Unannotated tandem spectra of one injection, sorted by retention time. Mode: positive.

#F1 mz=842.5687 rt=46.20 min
184.120   29
211.833   8
223.195   11
238.093   17
260.148   16
262.246   52
265.855   7
358.184   6
447.505   11
487.251   9
502.503   36
518.775   55
524.466   6
622.767   44
649.392   7
662.634   87
680.664   100
686.813   18
692.567   36
722.421   12
734.389   8
746.880   14
751.486   4
752.645   12
755.436   16
758.551   7
786.187   27
807.835   4
824.777   88

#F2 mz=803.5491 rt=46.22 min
184.089   25
185.056   5
203.073   10
205.141   4
219.101   100
220.079   78
221.099   19
441.379   2
475.392   2
491.194   2
505.299   2
506.363   4
560.316   5
561.028   2
562.413   2
567.375   3
585.414   6
597.657   2
609.614   2
618.539   9
644.692   3
648.277   4
662.804   3
674.213   7
723.531   2
728.687   3
730.063   19
730.698   7
744.563   4
745.605   4
747.159   2
759.473   2
783.819   3
785.714   69
786.537   95
794.174   4

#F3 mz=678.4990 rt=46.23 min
184.148   100
185.069   8
227.796   5
260.181   3
272.163   6
353.342   9
401.808   3
505.442   12
508.245   5
523.544   20
550.099   4
635.276   11
661.338   28
672.953   7

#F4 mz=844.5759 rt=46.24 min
184.111   19
185.062   3
243.166   4
361.705   4
460.542   4
462.369   6
467.369   4
505.316   6
506.371   6
519.821   3
520.644   7
545.661   3
582.079   7
608.756   3
626.604   5
638.632   5
642.337   4
659.742   100
660.531   5
662.492   3
664.723   4
672.702   43
690.584   4
732.592   8
745.030   6
770.644   15
784.338   8
785.621   10
786.608   4
788.576   60
800.719   4
825.569   4
826.747   52
827.630   3
828.406   3
841.313   3

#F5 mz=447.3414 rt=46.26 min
83.081   1
85.090   14
141.081   77
149.092   4
166.948   1
289.084   100
307.147   50
308.021   1

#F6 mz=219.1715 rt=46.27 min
133.036   16
145.184   8
201.246   27
201.935   3
203.142   100

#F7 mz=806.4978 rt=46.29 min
152.005   6
184.071   4
185.074   1
219.171   5
241.153   5
370.169   24
588.333   17
806.496   100

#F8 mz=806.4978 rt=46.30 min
241.136   7
370.184   51
588.380   100
589.411   1
747.503   3
788.652   1

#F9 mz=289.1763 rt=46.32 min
107.077   10
109.078   18
159.168   7
171.187   5
213.133   12
216.049   7
227.248   38
228.107   5
229.240   17
243.281   18
244.035   11
246.217   17
247.263   9
253.166   5
262.077   18
271.260   100
272.213   34

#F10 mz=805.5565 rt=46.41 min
142.152   2
152.005   64
184.071   9
203.139   2
219.171   57
241.153   44
265.315   1
271.747   1
291.013   1
370.169   100
426.264   2
461.132   2
466.193   2
525.169   1
544.461   2
547.134   2
574.136   2
588.332   37
591.176   2
606.726   2
645.763   2
748.329   1
756.062   2

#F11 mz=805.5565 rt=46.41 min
184.074   1
241.098   8
370.158   54
588.353   100
763.457   1
805.548   2

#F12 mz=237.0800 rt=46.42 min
116.967   100
134.977   10
152.987   3
195.033   77
237.080   2

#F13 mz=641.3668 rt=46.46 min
189.226   15
195.066   22
199.056   12
239.123   9
311.245   24
312.255   14
319.211   14
325.239   19
353.266   9
359.368   14
418.456   12
430.250   10
436.235   18
445.132   11
451.437   17
468.378   11
469.685   39
479.194   35
480.437   9
491.469   10
493.481   17
498.317   10
499.544   22
505.395   10
507.361   11
517.485   100
561.096   43
567.491   22
577.623   10
583.689   15
595.046   12
600.228   10
605.467   10
614.059   11
623.356   70
624.244   35

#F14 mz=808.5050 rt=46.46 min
152.005   7
153.009   1
184.071   2
219.171   3
220.175   2
241.153   3
242.156   2
243.160   1
370.169   11
371.173   14
372.175   5
588.334   2
589.336   8
590.339   10
808.504   100

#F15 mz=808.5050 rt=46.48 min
184.102   2
241.102   9
242.117   4
243.210   1
370.150   37
371.166   45
372.144   21
588.448   24
589.376   80
590.379   100
591.164   1
625.583   1
749.542   5
790.674   3

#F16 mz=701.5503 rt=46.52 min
184.011   100
184.903   2
265.281   2
341.367   1
346.138   2
406.434   2
483.856   1
484.509   1
519.468   3
524.438   2
563.691   1
616.984   1
641.496   7
642.476   45
643.468   15
683.684   12
696.655   1

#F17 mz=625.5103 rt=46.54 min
91.053   28
93.069   24
95.084   48
97.064   6
97.100   20
105.069   23
107.084   17
109.100   26
111.116   10
117.068   8
119.084   30
121.100   28
123.079   4
123.115   11
131.084   13
133.100   25
135.115   26
137.131   5
143.083   5
145.099   7
147.115   9
149.131   14
157.099   6
159.115   5
161.131   7
163.146   6
165.162   5
171.115   6
175.146   5
203.176   23
247.239   10
265.249   17
269.223   6
339.285   100
393.295   9
625.511   43

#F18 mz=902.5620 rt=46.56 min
184.059   9
287.142   38
382.209   19
386.319   13
540.260   14
558.691   13
599.099   9
602.523   11
603.636   8
623.506   7
625.530   13
637.605   14
642.655   14
659.662   10
704.594   9
710.370   14
718.624   8
732.429   11
746.434   12
747.135   17
759.847   9
767.643   14
775.857   12
800.804   17
815.539   15
817.403   33
842.758   100
843.796   44
852.753   13
863.726   10
864.675   7
867.060   18
870.368   16
882.318   13
884.759   52
885.808   62

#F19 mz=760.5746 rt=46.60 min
184.074   100
227.010   4
281.040   6
367.920   4
389.849   9
411.231   9
461.520   6
469.869   2
494.269   3
505.360   5
522.349   11
544.862   3
622.526   15
654.873   9
671.397   3
698.077   11
716.457   4
725.813   6
726.567   5
727.725   4
737.619   4
742.673   23
744.046   6
758.276   6

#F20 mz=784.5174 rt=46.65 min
184.223   64
203.183   15
219.134   5
326.405   14
346.192   10
415.363   7
427.363   10
436.428   59
437.444   81
438.286   9
445.386   20
446.269   21
459.443   7
496.271   8
509.300   9
510.296   7
565.365   12
566.497   22
567.714   9
600.804   8
601.708   11
616.336   7
643.637   48
673.014   15
682.373   11
697.473   15
713.323   6
725.614   99
728.539   44
741.720   41
748.589   13
752.274   14
755.680   8
766.847   48
767.794   20
769.500   100

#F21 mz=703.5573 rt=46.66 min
183.996   100
184.961   27
186.040   10
485.407   1
643.601   2
644.499   4
684.236   1
685.642   19
686.531   2
703.555   8

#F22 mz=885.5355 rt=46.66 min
116.115   2
171.994   2
184.071   65
185.075   4
203.049   3
219.173   4
256.992   2
283.015   100
284.018   29
285.020   20
368.789   3
430.889   3
450.727   2
457.883   2
529.042   2
596.936   3
601.508   4
602.495   3
603.516   16
617.856   2
625.503   10
699.581   2
823.990   3

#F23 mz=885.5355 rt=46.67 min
184.102   9
264.896   2
282.991   60
284.119   21
285.110   17
331.177   2
343.401   3
362.338   2
533.419   3
547.295   5
600.763   2
601.764   4
602.775   14
603.590   33
622.380   3
623.552   12
624.642   24
625.571   100
645.210   2
649.286   2
664.783   2
666.440   4
713.722   2
723.545   12
724.573   6
753.562   2
765.348   3
783.314   2
785.807   3
798.392   4
825.554   3
829.711   3
851.619   3
859.397   2
867.613   17
868.698   6

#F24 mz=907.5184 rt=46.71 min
282.940   17
389.962   1
625.526   11
647.538   100
648.650   1
665.616   2
847.653   1
848.548   5

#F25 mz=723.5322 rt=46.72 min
146.980   13
184.071   6
500.475   3
518.486   3
540.467   100
664.458   40
723.532   4

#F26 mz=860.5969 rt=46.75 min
185.207   22
356.280   15
362.790   5
407.503   9
423.202   10
474.385   10
496.375   15
518.477   34
525.315   11
527.544   9
533.197   18
534.465   4
536.549   17
548.542   6
574.537   21
600.647   22
604.464   22
641.302   5
642.170   8
653.657   14
677.543   11
679.635   8
701.547   8
719.815   21
759.419   13
771.554   22
773.654   22
775.616   23
800.667   30
801.712   100
802.565   10
825.645   8
828.649   5
829.721   5
842.644   62
843.799   20

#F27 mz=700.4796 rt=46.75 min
146.980   100
184.071   14
211.202   1
337.269   2
413.201   3
441.232   1
450.291   1
472.274   1
495.434   46
517.415   81
641.406   68
700.479   41

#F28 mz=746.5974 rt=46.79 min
184.006   100
185.027   3
339.262   1
362.262   6
364.253   32
383.238   13
482.479   2
547.453   6
548.419   1
605.662   10
606.641   1
622.666   2
623.647   15
649.669   2
686.535   1
687.655   2
688.618   2
690.395   1
728.462   9
729.558   8

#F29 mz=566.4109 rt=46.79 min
95.084   5
97.100   2
98.983   2
104.106   18
109.100   3
111.116   1
123.115   2
124.998   1
142.025   1
155.008   5
173.019   2
184.071   6
198.050   1
216.060   1
369.368   1
394.399   14
425.393   100

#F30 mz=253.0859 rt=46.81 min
94.958   2
95.085   5
98.983   3
108.925   43
109.100   6
116.966   33
121.099   4
123.115   5
126.935   9
132.961   18
134.893   3
137.131   5
150.954   12
150.972   5
158.017   3
168.982   100
171.213   3
192.999   16
194.108   3
195.033   58
198.071   3
211.027   13
211.144   4
216.165   3
235.164   4
235.201   6

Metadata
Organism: Homo sapiens
Mass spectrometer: LTQ Orbitrap Velos
Preparation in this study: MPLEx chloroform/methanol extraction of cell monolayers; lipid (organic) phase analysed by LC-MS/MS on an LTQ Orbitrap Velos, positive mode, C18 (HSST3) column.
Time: 7 h
Material: cultured lung cells, lipid extract
Treatment: pandemic H1N1 influenza virus (Cal04)
Strain: Calu-3
Method: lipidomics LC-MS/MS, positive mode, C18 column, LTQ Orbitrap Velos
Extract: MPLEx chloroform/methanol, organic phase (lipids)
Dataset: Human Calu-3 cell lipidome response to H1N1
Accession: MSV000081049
